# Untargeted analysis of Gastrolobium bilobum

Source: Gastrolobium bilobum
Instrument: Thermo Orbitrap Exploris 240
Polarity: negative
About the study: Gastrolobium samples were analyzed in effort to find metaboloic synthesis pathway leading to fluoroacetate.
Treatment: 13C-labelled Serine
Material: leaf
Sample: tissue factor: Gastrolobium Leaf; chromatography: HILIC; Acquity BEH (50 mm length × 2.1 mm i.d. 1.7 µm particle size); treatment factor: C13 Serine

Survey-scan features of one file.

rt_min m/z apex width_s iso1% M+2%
0.02 203.074 1.3e5 3 - -
0.05 202.069 1.9e5 1 - -
0.07 383.190 5.1e4 6 - -
0.08 75.009 6.1e4 3 - -
0.09 93.008 3.9e5 1 - -
0.10 93.008 4.0e5 1 - -
0.14 540.272 1.1e5 1 - -
0.14 320.997 5.1e4 1 - -
0.14 136.910 8.8e4 1 - -
0.14 205.840 1.9e5 1 - -
0.14 226.979 7.3e4 1 - -
0.14 215.877 6.2e4 1 - -
0.14 209.834 6.2e4 1 - -
0.14 275.880 5.5e4 1 - -
0.15 386.841 1.9e5 1 - -
0.15 326.903 1.6e5 1 - -
0.15 207.837 1.4e5 1 - -
0.15 248.887 9.1e4 1 - -
0.15 342.877 7.5e4 1 - -
0.15 119.908 6.0e4 1 - -
0.15 340.836 6.0e4 1 - -
0.15 129.936 4.4e5 1 - -
0.15 98.949 3.0e5 1 - -
0.15 264.935 6.6e4 1 - -
0.15 147.947 6.0e4 1 - -
0.15 394.891 5.2e4 1 - -
0.15 543.442 2.1e5 1 30 -
0.15 180.973 1.8e5 1 - -
0.15 189.932 1.7e5 2 - -
0.15 349.867 1.7e5 1 - -
0.15 248.960 1.7e5 1 - -
0.15 586.374 1.5e5 2 - -
0.15 115.921 1.3e5 2 - -
0.15 174.926 1.2e5 1 - -
0.15 336.859 1.1e5 1 - -
0.15 65.265 6.9e4 1 - -
0.15 367.906 6.3e4 2 - -
0.15 593.123 6.1e4 1 - -
0.15 619.372 5.8e4 1 35 -
0.15 257.920 5.6e4 1 - -
0.15 335.891 3.0e5 1 12 -
0.15 285.909 1.7e5 3 - -
0.15 218.963 1.4e5 1 - -
0.15 461.116 1.4e5 1 42 -
0.15 172.958 1.3e5 1 - -
0.15 223.909 1.3e5 1 - -
0.15 313.079 1.0e5 1 - -
0.15 681.297 8.9e4 1 - -
0.15 459.327 8.6e4 1 - -
0.15 331.933 7.7e4 1 - -
0.15 165.041 7.6e4 1 - -
0.15 601.361 7.2e4 1 - -
0.15 168.989 6.7e4 8 - -
0.15 385.874 6.6e4 1 - -
0.15 535.135 5.6e4 1 - -
0.15 445.085 5.4e4 1 - -
0.15 383.880 5.0e4 1 - -
0.16 487.379 6.2e5 1 37 -
0.16 129.976 5.3e5 1 - -
0.16 250.145 5.1e5 1 14 -
0.16 220.147 4.2e5 1 - -
0.16 339.233 2.2e5 1 23 -
0.16 489.395 2.2e5 1 37 -
0.16 553.289 9.1e4 1 - -
0.16 241.049 7.8e4 1 - -
0.16 236.953 5.1e4 2 - -
0.16 194.906 6.0e5 2 - -
0.16 316.018 3.0e5 1 - -
0.16 273.891 2.1e5 1 - -
0.16 171.947 2.0e5 1 - -
0.16 547.315 1.6e5 1 32 -
0.16 68.996 1.6e5 5 - -
0.16 195.906 8.5e4 2 - -
0.16 306.110 8.0e4 1 - -
0.16 521.356 7.6e4 1 - -
0.16 274.890 7.0e4 1 - -
0.16 363.200 6.6e4 1 - -
0.16 602.368 6.6e4 1 - -
0.16 457.272 5.9e4 1 - -
0.16 353.215 5.8e4 1 - -
0.16 318.013 5.8e4 1 - -
0.16 401.211 5.7e4 1 - -
0.16 367.194 5.1e4 1 - -
0.16 603.377 5.6e5 1 46 8
0.16 299.919 4.6e5 2 15 -
0.16 191.056 2.3e5 2 - -
0.16 495.369 2.3e5 1 31 -
0.16 148.054 1.6e5 1 - -
0.16 277.908 1.5e5 1 - -
0.16 113.989 1.1e5 3 - -
0.16 146.923 9.3e4 2 - -
0.16 231.916 7.2e4 1 - -
0.16 630.387 6.4e4 1 - -
0.16 315.893 5.9e4 2 - -
0.16 157.931 5.5e4 4 - -
0.16 583.386 5.9e5 1 32 9
0.16 489.277 5.9e5 1 33 25
0.16 128.960 2.8e5 4 - -
0.16 335.129 2.4e5 1 19 -
0.16 564.344 1.9e5 1 31 -
0.16 346.177 1.6e5 1 20 -
0.16 432.333 1.2e5 1 - -
0.16 540.272 1.1e5 1 - -
0.16 338.161 1.1e5 1 - -
0.16 63.044 1.0e5 1 - -
0.16 148.050 8.8e4 1 - -
0.16 264.160 8.6e4 0 - -
0.16 219.950 8.4e4 1 - -
0.16 62.985 8.3e4 2 - -
0.16 599.381 7.9e4 1 - -
0.16 88.004 7.4e4 3 - -
0.16 87.009 7.2e4 4 - -
0.16 145.942 6.9e4 2 - -
0.16 227.054 6.4e4 2 - -
0.16 395.190 5.7e4 1 - -
0.16 98.907 5.0e4 1 - -
0.17 382.333 6.0e5 1 30 -
0.17 257.035 5.8e5 1 7 17
0.17 325.184 3.9e5 1 21 -
0.17 580.339 3.4e5 1 39 -
0.17 101.934 2.9e5 2 - -
0.17 412.192 2.8e5 1 - -
0.17 395.244 2.6e5 1 31 -
0.17 195.139 2.3e5 1 - -
0.17 528.088 1.8e5 1 - -
0.17 117.019 1.7e5 3 - -
0.17 142.929 1.6e5 2 - -
0.17 372.304 1.5e5 1 - -
0.17 63.993 1.4e5 2 - -
0.17 384.165 1.3e5 1 - -
0.17 165.019 1.3e5 2 - -
0.17 289.181 1.3e5 1 - -
0.17 216.088 1.3e5 1 - -
0.17 305.216 1.3e5 1 - -
0.17 82.972 1.2e5 1 - -
0.17 78.919 1.1e5 1 - -
0.17 556.459 8.1e4 1 - -
0.17 353.200 7.5e4 1 - -
0.17 75.009 7.4e4 20 - -
0.17 263.165 7.1e4 1 - -
0.17 511.328 6.9e4 1 - -
0.17 144.992 6.8e4 4 - -
0.17 270.208 6.2e4 1 - -
0.17 221.155 6.0e4 1 - -
0.17 311.169 5.8e5 1 18 -
0.17 80.975 3.9e5 1 - -
0.17 297.153 2.7e5 1 21 -
0.17 534.989 2.4e5 1 32 -
0.17 530.086 2.0e5 1 - -
0.17 440.224 1.8e5 1 - -
0.17 503.067 1.7e5 1 - -
0.17 393.197 1.6e5 1 - -
0.17 265.148 1.5e5 2 - -
0.17 405.228 1.4e5 1 - -
0.17 501.068 1.4e5 1 - -
0.17 339.200 1.4e5 1 - -
0.17 60.780 1.3e5 1 - -
0.17 98.939 1.3e5 3 - -
0.17 596.334 1.1e5 1 - -
0.17 330.171 1.1e5 1 - -
0.17 80.917 1.1e5 1 - -
0.17 194.082 1.0e5 1 - -
0.17 477.254 9.4e4 1 - -
0.17 303.160 9.4e4 1 - -
0.17 102.932 8.1e4 2 - -
0.17 437.256 7.8e4 1 - -
0.17 117.929 7.7e4 2 - -
0.17 191.020 6.5e4 4 - -
0.17 351.254 6.3e4 1 - -
0.17 317.140 6.2e4 1 - -
0.17 329.178 5.9e4 1 - -
0.17 317.176 5.5e4 1 - -
0.17 536.987 5.5e5 1 22 72
0.17 297.244 5.0e5 1 17 -
0.17 410.291 3.4e5 1 - -
0.17 403.307 3.1e5 1 - -
0.17 336.120 2.2e5 1 - -
0.17 537.294 1.7e5 1 - -
0.17 395.292 1.6e5 1 - -
0.17 355.159 1.5e5 1 - -
0.17 364.286 1.2e5 1 - -
0.17 386.283 1.1e5 1 - -
0.17 685.260 1.1e5 1 - -
0.17 327.163 1.0e5 1 - -
0.17 273.098 9.9e4 1 - -
0.17 317.212 9.4e4 2 - -
0.17 437.218 9.1e4 1 - -
0.17 289.120 8.4e4 1 - -
0.17 442.354 7.1e4 1 - -
0.17 341.178 6.4e4 1 - -
0.17 409.223 6.2e4 1 - -
0.17 395.276 5.9e4 1 - -
0.17 321.244 5.7e4 1 - -
0.17 419.204 5.6e4 1 - -
0.17 251.096 5.6e4 1 - -
0.17 237.077 5.3e4 1 - -
0.17 457.226 5.1e4 1 - -
0.17 451.271 5.1e4 1 - -
0.17 377.197 4.0e5 1 20 40
0.17 398.327 3.7e5 1 - -
